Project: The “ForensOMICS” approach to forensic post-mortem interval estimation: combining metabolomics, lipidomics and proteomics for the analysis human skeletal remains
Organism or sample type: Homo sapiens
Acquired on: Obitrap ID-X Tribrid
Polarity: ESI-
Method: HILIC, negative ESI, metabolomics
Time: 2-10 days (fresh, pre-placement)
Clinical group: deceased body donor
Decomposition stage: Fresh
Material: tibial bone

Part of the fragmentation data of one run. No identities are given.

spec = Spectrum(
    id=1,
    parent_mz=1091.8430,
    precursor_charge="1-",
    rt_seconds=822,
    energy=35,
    productMz=[416.380,664.416,721.025,763.435,818.553,1061.786],
    intensity=[82,82,83,100,92,85]
)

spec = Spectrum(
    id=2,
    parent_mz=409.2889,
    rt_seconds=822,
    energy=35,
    productMz=[72.001,78.068,86.970,139.989,227.214,338.103],
    intensity=[85,86,100,83,93,92]
)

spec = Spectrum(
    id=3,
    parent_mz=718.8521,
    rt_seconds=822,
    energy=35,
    productMz=[118.023,120.039,140.003,174.956,229.844,242.944,310.931,343.695,378.919,389.923,406.124,627.339,675.108,703.492],
    intensity=[23,21,21,100,28,68,47,23,55,26,23,24,30,25]
)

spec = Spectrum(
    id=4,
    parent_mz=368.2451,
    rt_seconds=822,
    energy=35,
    productMz=[80.881,107.059,156.836,163.914,224.076,245.223,264.036,296.098,324.092,332.975],
    intensity=[33,32,32,33,65,43,35,63,100,30]
)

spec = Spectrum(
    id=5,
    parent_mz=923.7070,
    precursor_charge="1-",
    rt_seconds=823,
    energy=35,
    productMz=[129.051,145.081,183.932,215.917,265.224,316.766,494.177,743.603,744.604,745.609,877.701],
    intensity=[21,24,28,31,27,34,31,65,61,100,64]
)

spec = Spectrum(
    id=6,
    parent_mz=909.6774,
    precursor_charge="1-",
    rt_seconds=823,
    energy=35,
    productMz=[99.053,103.060,104.079,117.989,146.078,152.867,188.952,284.079,284.727,473.227,626.748],
    intensity=[45,54,47,57,73,72,89,86,100,86,100]
)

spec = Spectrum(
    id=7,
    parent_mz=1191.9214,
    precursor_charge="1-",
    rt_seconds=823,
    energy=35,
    productMz=[187.833,315.197,327.812,328.748,384.451,608.840,684.684,693.804,767.494,884.905,998.796,1002.205,1014.823,1056.868],
    intensity=[12,13,15,15,18,16,14,14,15,16,18,18,100,90]
)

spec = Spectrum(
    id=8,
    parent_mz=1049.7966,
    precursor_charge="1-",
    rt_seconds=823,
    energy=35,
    productMz=[102.972,132.171,141.080,145.181,158.962,425.214,444.106,689.159,957.194,1016.546],
    intensity=[50,62,70,74,74,81,81,84,100,92]
)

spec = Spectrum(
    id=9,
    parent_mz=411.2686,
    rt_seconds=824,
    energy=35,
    productMz=[73.958,78.918,158.871,161.148,223.188,231.936,247.807,262.717,322.291],
    intensity=[25,100,31,33,34,26,30,29,27]
)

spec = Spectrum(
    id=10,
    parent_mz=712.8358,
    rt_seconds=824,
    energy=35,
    productMz=[174.956,263.824,292.867,304.915,346.131,372.903,378.976,430.483,440.887],
    intensity=[60,18,18,100,19,22,19,20,36]
)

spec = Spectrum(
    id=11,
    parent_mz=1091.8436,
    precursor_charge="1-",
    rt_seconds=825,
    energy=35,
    productMz=[104.045,117.112,122.018,126.861,225.909,251.825,355.232,377.755,498.504,626.010],
    intensity=[52,68,66,81,86,88,100,100,96,97]
)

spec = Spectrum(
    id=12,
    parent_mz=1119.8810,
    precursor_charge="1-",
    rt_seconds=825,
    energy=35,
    productMz=[127.907,133.136,134.984,137.058,209.022,341.833,427.014,496.403,550.588,603.778,941.781,942.783,948.349,965.716,993.659,1055.722],
    intensity=[5,5,5,5,8,8,8,8,6,8,18,100,9,8,8,8]
)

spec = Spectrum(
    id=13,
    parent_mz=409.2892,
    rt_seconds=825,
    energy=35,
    productMz=[192.133,203.797,272.187,339.311,404.944,405.077],
    intensity=[91,100,98,90,80,99]
)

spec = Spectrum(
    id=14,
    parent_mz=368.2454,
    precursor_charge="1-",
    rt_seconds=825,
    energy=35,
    productMz=[71.933,163.878,199.045,224.075,289.972,310.837,324.092,324.267],
    intensity=[26,26,22,41,24,27,100,23]
)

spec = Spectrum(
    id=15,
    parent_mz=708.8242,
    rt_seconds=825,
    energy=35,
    productMz=[118.140,121.900,145.990,164.927,174.956,199.973,300.901,368.890,405.895,420.490],
    intensity=[34,42,35,91,100,35,48,85,36,40]
)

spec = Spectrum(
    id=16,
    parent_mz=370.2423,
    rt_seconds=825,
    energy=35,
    productMz=[67.101,99.911,112.985,131.171,149.045,158.039,274.914,308.367],
    intensity=[33,34,100,30,37,37,32,36]
)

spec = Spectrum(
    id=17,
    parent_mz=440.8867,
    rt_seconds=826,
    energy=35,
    productMz=[69.038,108.051,146.960,174.955,254.204,269.285,304.913],
    intensity=[5,5,20,100,7,5,74]
)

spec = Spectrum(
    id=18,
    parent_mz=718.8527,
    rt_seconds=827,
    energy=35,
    productMz=[88.872,127.897,134.913,174.957,210.888,242.944,288.716,378.919,457.978,465.130,511.838,573.210,587.640,628.518],
    intensity=[16,21,19,100,18,30,19,50,21,18,21,22,20,23]
)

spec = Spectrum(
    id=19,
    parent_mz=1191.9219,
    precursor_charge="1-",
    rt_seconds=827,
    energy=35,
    productMz=[153.157,162.175,188.835,235.096,247.738,289.993,386.906,712.196,809.419,1013.818,1055.866,1180.718],
    intensity=[15,17,19,21,21,25,22,21,22,100,91,24]
)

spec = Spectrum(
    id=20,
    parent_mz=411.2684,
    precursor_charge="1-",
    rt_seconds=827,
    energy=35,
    productMz=[78.918,85.932,88.895,107.090,183.124,224.275,228.875,237.212,239.007,250.127,310.236,325.232],
    intensity=[100,53,63,60,53,59,53,60,52,49,55,58]
)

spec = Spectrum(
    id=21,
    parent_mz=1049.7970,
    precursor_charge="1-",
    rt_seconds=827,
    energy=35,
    productMz=[104.008,202.997,205.182,215.057,629.151,629.589,648.174,655.639,908.433,913.155],
    intensity=[41,67,71,71,88,81,90,76,84,100]
)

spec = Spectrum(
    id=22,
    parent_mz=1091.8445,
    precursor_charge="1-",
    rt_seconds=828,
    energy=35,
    productMz=[104.015,110.913,121.868,130.929,142.129,149.834,166.859,169.801,172.030,185.965,190.011,202.208,216.958,279.147,294.062,393.930,621.742,690.160,693.129],
    intensity=[52,58,68,74,63,73,80,94,70,76,91,80,99,97,90,91,100,95,87]
)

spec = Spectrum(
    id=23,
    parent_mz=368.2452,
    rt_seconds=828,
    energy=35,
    productMz=[121.911,138.013,184.846,199.045,224.076,265.704,296.098,313.867,324.092,349.309,365.353],
    intensity=[29,34,36,57,82,37,73,37,100,34,36]
)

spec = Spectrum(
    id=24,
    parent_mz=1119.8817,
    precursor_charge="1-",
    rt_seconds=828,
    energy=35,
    productMz=[140.854,175.989,299.006,349.299,680.841,834.284,941.780,968.725,1055.867],
    intensity=[4,5,5,6,6,6,100,6,11]
)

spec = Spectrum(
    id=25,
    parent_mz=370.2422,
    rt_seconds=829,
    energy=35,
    productMz=[63.941,66.070,68.995,96.946,103.976,112.985,134.134,286.060,293.927,301.053,336.912,345.365],
    intensity=[49,50,48,43,40,100,43,51,48,49,51,55]
)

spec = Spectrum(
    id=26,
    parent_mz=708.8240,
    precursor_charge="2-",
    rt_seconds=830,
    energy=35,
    productMz=[129.330,149.127,158.496,164.926,173.401,173.411,174.955,179.584,220.779,232.914,242.942,314.250,329.033,368.887,436.873,441.146,504.860,596.736,683.770,1267.399],
    intensity=[13,13,13,33,100,100,20,14,13,32,29,16,17,15,25,15,22,15,17,17]
)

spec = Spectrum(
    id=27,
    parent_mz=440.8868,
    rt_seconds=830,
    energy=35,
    productMz=[85.110,146.960,152.017,163.828,174.955,304.913],
    intensity=[7,26,7,6,100,83]
)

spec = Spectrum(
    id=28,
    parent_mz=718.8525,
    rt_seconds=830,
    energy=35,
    productMz=[118.045,128.069,174.956,213.078,242.944,310.931,378.918,435.798],
    intensity=[16,17,100,14,50,24,28,16]
)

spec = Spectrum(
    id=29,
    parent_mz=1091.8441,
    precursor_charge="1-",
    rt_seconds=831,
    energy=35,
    productMz=[103.061,104.042,140.815,141.118,207.955,257.095,276.853,289.680,325.732,331.313,374.162,499.122,585.807,745.182,913.654,937.958,1037.171],
    intensity=[35,40,43,51,58,66,67,65,72,69,63,70,77,72,100,75,82]
)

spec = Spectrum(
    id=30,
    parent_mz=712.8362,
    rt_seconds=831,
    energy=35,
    productMz=[101.960,174.949,174.956,198.926,304.914,338.724,372.902,406.285,440.891,643.316],
    intensity=[19,19,66,19,100,20,17,22,35,22]
)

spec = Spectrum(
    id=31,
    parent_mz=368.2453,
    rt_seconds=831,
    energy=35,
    productMz=[190.050,199.044,206.060,224.076,324.092],
    intensity=[28,43,29,43,100]
)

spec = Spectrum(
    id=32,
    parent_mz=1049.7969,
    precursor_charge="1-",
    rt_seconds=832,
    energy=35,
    productMz=[102.935,121.966,326.895,338.695,469.708,802.614,882.544],
    intensity=[33,46,77,71,65,67,100]
)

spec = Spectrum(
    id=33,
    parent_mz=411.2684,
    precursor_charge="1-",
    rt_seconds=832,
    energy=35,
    productMz=[71.099,78.918,86.033,94.123,106.971,284.209],
    intensity=[56,100,56,60,62,61]
)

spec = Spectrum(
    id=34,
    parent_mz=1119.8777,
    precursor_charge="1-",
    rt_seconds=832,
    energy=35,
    productMz=[110.148,125.991,135.141,140.881,161.881,324.220,375.054,476.415,506.830,548.769,595.384,759.562,941.781],
    intensity=[4,3,4,4,4,5,5,6,6,7,6,5,100]
)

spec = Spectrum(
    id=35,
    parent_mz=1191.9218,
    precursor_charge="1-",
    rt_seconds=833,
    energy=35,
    productMz=[116.055,130.989,138.968,143.907,152.091,163.827,224.825,299.160,307.960,317.044,332.795,500.433,684.012,818.056,1013.819,1055.866,1085.433],
    intensity=[10,9,10,11,10,9,11,11,11,12,13,14,14,14,100,81,14]
)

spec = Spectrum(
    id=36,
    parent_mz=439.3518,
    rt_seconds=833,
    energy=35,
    productMz=[69.885,69.914,72.968,157.863,159.919,166.923,174.956,234.911,272.049,405.019],
    intensity=[17,15,17,18,17,100,49,29,17,19]
)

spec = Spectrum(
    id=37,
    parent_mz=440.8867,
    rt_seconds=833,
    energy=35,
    productMz=[89.916,146.960,174.955,187.852,304.913,337.795,337.840,379.989],
    intensity=[6,34,100,7,94,8,7,7]
)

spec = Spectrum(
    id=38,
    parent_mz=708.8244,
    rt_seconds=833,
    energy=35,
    productMz=[174.956,192.149,206.229,243.881,368.887,456.831],
    intensity=[100,31,31,34,64,35]
)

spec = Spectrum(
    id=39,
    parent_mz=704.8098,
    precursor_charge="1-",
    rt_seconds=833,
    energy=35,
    productMz=[89.956,201.039,210.029,280.061,336.274,534.573],
    intensity=[75,91,82,84,82,100]
)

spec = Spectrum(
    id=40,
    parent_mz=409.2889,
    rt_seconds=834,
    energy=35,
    productMz=[71.914,76.008,129.112,248.998],
    intensity=[82,75,83,100]
)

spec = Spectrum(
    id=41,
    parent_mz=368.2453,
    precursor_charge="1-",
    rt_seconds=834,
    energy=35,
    productMz=[69.009,197.148,224.076,324.091,365.145],
    intensity=[29,31,58,100,36]
)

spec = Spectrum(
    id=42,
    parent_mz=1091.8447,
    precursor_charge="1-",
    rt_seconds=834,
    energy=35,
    productMz=[104.011,122.878,135.833,166.111,188.988,259.011,281.168,310.047,380.009,631.339,705.186,706.265],
    intensity=[49,60,70,74,73,84,83,99,99,93,100,83]
)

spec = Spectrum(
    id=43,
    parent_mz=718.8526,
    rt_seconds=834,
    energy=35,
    productMz=[174.956,242.943,310.931,324.123,336.155,378.918,425.817,532.985,537.548,549.439,674.242],
    intensity=[100,46,31,27,23,30,21,26,26,21,21]
)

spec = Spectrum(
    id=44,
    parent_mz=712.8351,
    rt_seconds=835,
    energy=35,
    productMz=[105.134,107.076,122.129,174.956,183.136,282.047,286.079,304.915,372.902,525.390],
    intensity=[17,17,20,57,22,17,19,100,38,20]
)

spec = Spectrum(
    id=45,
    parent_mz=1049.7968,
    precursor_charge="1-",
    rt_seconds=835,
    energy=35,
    productMz=[118.070,134.830,226.755,321.720,388.289,413.757,492.749,628.886,681.392,930.433],
    intensity=[51,51,69,79,80,92,92,88,100,74]
)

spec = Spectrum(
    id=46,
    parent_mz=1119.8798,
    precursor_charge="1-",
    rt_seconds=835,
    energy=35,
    productMz=[120.136,184.940,218.220,318.782,320.833,621.735,658.053,794.133,800.170,941.780,968.936,1055.864],
    intensity=[3,4,5,5,5,5,5,5,5,100,6,8]
)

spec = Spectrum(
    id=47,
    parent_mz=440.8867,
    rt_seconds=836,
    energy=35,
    productMz=[116.912,140.113,142.903,146.960,174.955,178.066,226.164,304.913],
    intensity=[7,7,6,33,98,6,6,100]
)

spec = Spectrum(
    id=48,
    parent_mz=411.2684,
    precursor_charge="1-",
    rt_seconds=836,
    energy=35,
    productMz=[78.918,164.113,190.984,257.029],
    intensity=[100,44,46,52]
)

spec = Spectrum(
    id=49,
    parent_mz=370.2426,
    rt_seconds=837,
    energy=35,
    productMz=[68.995,78.898,112.985,194.019,212.830,230.126],
    intensity=[76,47,100,45,47,48]
)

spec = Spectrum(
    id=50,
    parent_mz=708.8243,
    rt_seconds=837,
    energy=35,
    productMz=[82.115,97.986,106.985,135.960,164.927,174.956,232.914,300.903,368.889,436.879,568.568],
    intensity=[33,35,36,34,100,94,41,39,63,45,39]
)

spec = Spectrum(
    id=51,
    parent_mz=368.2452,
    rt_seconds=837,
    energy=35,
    productMz=[93.059,150.848,199.045,224.077,230.034,296.098,306.114,324.092],
    intensity=[29,29,38,43,30,56,30,100]
)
